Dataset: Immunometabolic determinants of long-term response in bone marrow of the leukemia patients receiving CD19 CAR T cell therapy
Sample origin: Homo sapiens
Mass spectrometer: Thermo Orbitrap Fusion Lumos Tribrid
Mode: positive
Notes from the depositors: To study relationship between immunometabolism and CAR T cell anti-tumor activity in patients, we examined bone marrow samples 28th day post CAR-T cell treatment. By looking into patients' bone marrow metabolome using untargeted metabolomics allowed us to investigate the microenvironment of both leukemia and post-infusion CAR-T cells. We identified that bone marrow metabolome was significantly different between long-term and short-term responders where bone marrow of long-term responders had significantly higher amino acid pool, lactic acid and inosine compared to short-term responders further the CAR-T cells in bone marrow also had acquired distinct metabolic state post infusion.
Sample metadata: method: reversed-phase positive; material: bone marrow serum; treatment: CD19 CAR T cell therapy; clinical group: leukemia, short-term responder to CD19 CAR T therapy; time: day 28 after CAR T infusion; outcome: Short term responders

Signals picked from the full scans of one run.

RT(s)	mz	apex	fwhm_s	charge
483	1151.9925	3.6e6	3	3
483	1329.2996	3.2e6	4	-
483	1025.3529	2.9e6	4	-
484	1438.3197	7.0e6	3	-
484	908.9973	6.5e6	3	-
484	1241.9931	6.2e6	2	-
484	1080.4961	6.1e6	3	-
484	1159.7301	5.9e6	3	-
484	1023.5877	5.7e6	3	-
484	1159.8631	5.2e6	5	-
484	1438.8217	3.2e6	7	-
484	1153.7271	2.9e6	5	-
484	960.3852	2.8e6	3	-
484	1086.3067	2.4e6	5	-
484	1244.0684	2.3e6	7	-
484	1142.3206	7.0e6	2	-
484	959.2721	6.8e6	3	3
484	959.4405	6.7e6	6	-
484	1079.5568	6.6e6	3	-
484	959.5514	6.6e6	3	-
484	1159.7959	6.6e6	3	1
484	1071.0540	6.6e6	3	-
484	1078.8633	5.9e6	3	2
484	1087.4997	5.9e6	2	-
484	1008.1083	5.9e6	3	-
484	1150.6575	5.7e6	4	3
484	1224.2753	5.6e6	4	-
484	1072.8060	5.4e6	2	-
484	1327.7559	5.2e6	3	-
484	1328.2234	4.9e6	5	-
484	1242.7135	4.9e6	3	1
484	1023.4678	4.6e6	5	-
484	1072.9910	4.2e6	7	-
484	1317.9058	3.9e6	3	-
484	1158.3269	3.9e6	5	-
484	1449.1584	3.9e6	4	-
484	1328.0660	3.9e6	5	-
484	1015.4632	3.8e6	4	-
484	1009.8736	3.7e6	5	-
484	1009.7562	3.4e6	3	-
484	1438.9924	3.1e6	3	-
484	1087.5621	2.7e6	5	-
484	1009.6375	2.7e6	6	-
484	1009.8164	2.7e6	3	-
484	1244.6364	2.3e6	6	-
484	1244.7818	2.2e6	4	-
485	1438.4873	6.1e6	3	-
485	959.4965	5.8e6	4	-
485	1135.8537	5.6e6	2	-
485	1150.7254	5.3e6	4	-
485	1232.8477	5.1e6	3	-
485	966.5544	5.1e6	5	-
485	1023.4101	4.9e6	4	-
485	1144.5929	4.8e6	2	-
485	1159.9957	4.2e6	3	-
485	967.3883	4.1e6	6	-
485	1002.4003	4.1e6	3	-
485	1072.7386	4.0e6	3	-
485	1008.3448	4.0e6	5	-
485	1144.3239	3.8e6	3	-
485	1088.5616	3.8e6	5	-
485	1064.7998	3.7e6	5	-
485	1008.5212	2.6e6	3	-
485	1089.4367	2.4e6	5	-
485	1142.6566	6.7e6	3	-
485	1023.1148	6.3e6	3	-
485	1064.9256	5.9e6	3	-
485	1159.9298	5.8e6	4	-
485	1007.9903	5.7e6	3	-
485	1071.4295	5.5e6	5	-
485	1008.2861	5.5e6	5	-
485	1225.9883	4.8e6	3	-
485	1072.8651	3.8e6	7	-
485	1427.9827	3.7e6	4	-
485	952.3261	3.3e6	3	-
485	1438.2354	2.4e6	4	3
486	1079.4327	6.4e6	6	1
486	1337.9939	3.7e6	5	-
487	1064.5469	2.1e6	4	-
488	1233.5644	2.2e6	5	-
489	952.0448	9.7e5	5	-
489	1023.0567	2.8e6	3	-
490	1337.9183	2.0e6	6	-
490	1152.3244	1.4e6	5	-
491	139.0753	3.2e6	6	-
491	1023.5283	1.6e6	7	-
491	1159.3287	1.3e6	3	-
491	190.9931	1.2e6	36	-
491	169.9773	1.1e6	59	-
491	139.9822	8.9e5	24	-
491	162.9982	1.2e6	38	-
491	334.1861	1.1e6	4	-
492	244.1908	3.3e6	3	-
492	1159.5963	1.2e6	3	-
492	1009.9909	1.1e6	3	-
492	1008.2837	1.0e6	4	-
492	226.1804	6.7e6	3	-
492	1151.3957	1.1e6	6	-
493	1008.1123	1.5e6	5	-
493	128.9507	1.1e6	49	-
493	352.0562	9.3e5	5	-
494	235.1807	2.5e6	88	-
495	1015.9951	1.2e6	9	-
496	662.4689	2.0e6	6	-
496	618.4425	1.7e6	6	-
496	574.4163	1.4e6	5	-
496	214.2529	1.1e6	4	-
496	1144.5243	1.0e6	6	-
497	750.5209	2.1e6	6	1
497	706.4950	2.0e6	6	1
497	214.1801	1.7e6	5	-
498	286.9584	1.6e6	2	-
498	284.9613	1.6e6	3	-
498	665.2457	1.0e6	8	-
499	466.3162	3.5e6	2	-
499	412.2848	3.5e6	3	-
499	430.2952	2.4e6	4	-
499	342.2639	2.6e6	3	-
499	794.5468	1.5e6	5	-
499	472.3298	1.2e6	5	-
499	1232.9172	9.2e5	4	-
499	494.3429	9.0e5	6	-
500	583.2551	2.3e6	3	1
500	516.3559	8.7e5	6	-
500	230.2480	3.4e6	2	-
501	518.3218	9.4e5	45	-
502	1079.1817	1.2e6	3	-
502	290.2693	3.8e6	3	-
502	145.0352	9.1e5	36	-
503	178.2878	1.2e6	6	-
503	342.2639	2.4e6	2	-
503	439.1886	1.2e6	2	-
504	646.4161	9.7e5	3	-
505	428.3218	1.1e6	8	-
505	384.2956	9.9e5	8	-
506	281.0896	1.8e6	2	-
507	386.0618	1.1e6	3	-
507	186.9563	1.5e6	66	-
510	601.2656	3.1e6	3	-
510	479.3375	1.4e6	6	2
510	545.3769	1.2e6	6	2
510	764.5362	1.9e6	6	1
510	501.3507	1.4e6	7	2
510	457.3246	1.2e6	7	2
510	808.5636	1.2e6	5	1
510	567.3900	9.7e5	6	2
510	435.3115	9.6e5	6	-
511	523.3591	3.0e6	59	-
511	605.2371	1.4e6	3	-
511	239.1827	9.1e5	40	-
511	720.5103	1.6e6	6	1
511	356.2795	1.6e6	2	-
512	676.4841	1.3e6	6	1
513	195.1227	1.2e6	86	-
513	295.1702	9.3e5	40	-
513	497.3432	4.7e6	67	1
513	344.2795	4.1e6	2	-
519	552.3849	1.7e6	5	2
519	596.4112	1.4e6	5	2
519	250.1778	3.3e6	4	1
519	574.3975	1.5e6	5	2
519	530.3711	1.4e6	5	2
519	211.1692	8.8e5	5	-
520	279.0933	1.4e6	2	-
520	125.9862	8.9e5	73	-
521	255.1775	5.3e6	51	-
521	508.3584	1.6e6	6	2
521	486.3452	1.5e6	6	2
521	269.2111	9.5e5	5	-
521	387.2530	2.0e6	2	-
522	617.9996	2.8e6	2	-
522	464.3323	1.0e6	6	2
523	442.3375	2.1e6	7	1
523	398.3114	2.0e6	7	1
523	486.3638	1.8e6	9	-
523	530.3901	1.4e6	8	1
524	370.2951	5.1e6	2	-
524	223.0638	3.2e6	2	-
524	302.3056	1.6e6	2	-
524	665.2455	1.2e6	3	-
524	574.4164	1.1e6	8	-
525	255.1591	1.9e6	3	-
525	778.5519	1.0e6	6	-
525	355.2632	5.6e6	3	1
525	373.2737	3.3e6	3	-
526	257.1931	2.9e6	45	1
526	691.4710	9.8e5	6	2
526	478.1973	8.8e5	2	-
527	351.1723	2.2e6	2	-
527	649.2504	1.3e6	3	-
527	669.4581	1.0e6	5	2
527	383.1045	5.2e6	3	1
527	625.4319	1.5e6	6	2
527	647.4450	1.2e6	6	2
529	603.4193	1.6e6	6	2
529	581.4058	1.6e6	6	2
529	559.3927	1.6e6	6	2
529	178.2881	1.3e6	9	-
530	357.2788	5.3e6	3	-
530	472.3032	2.8e6	2	-
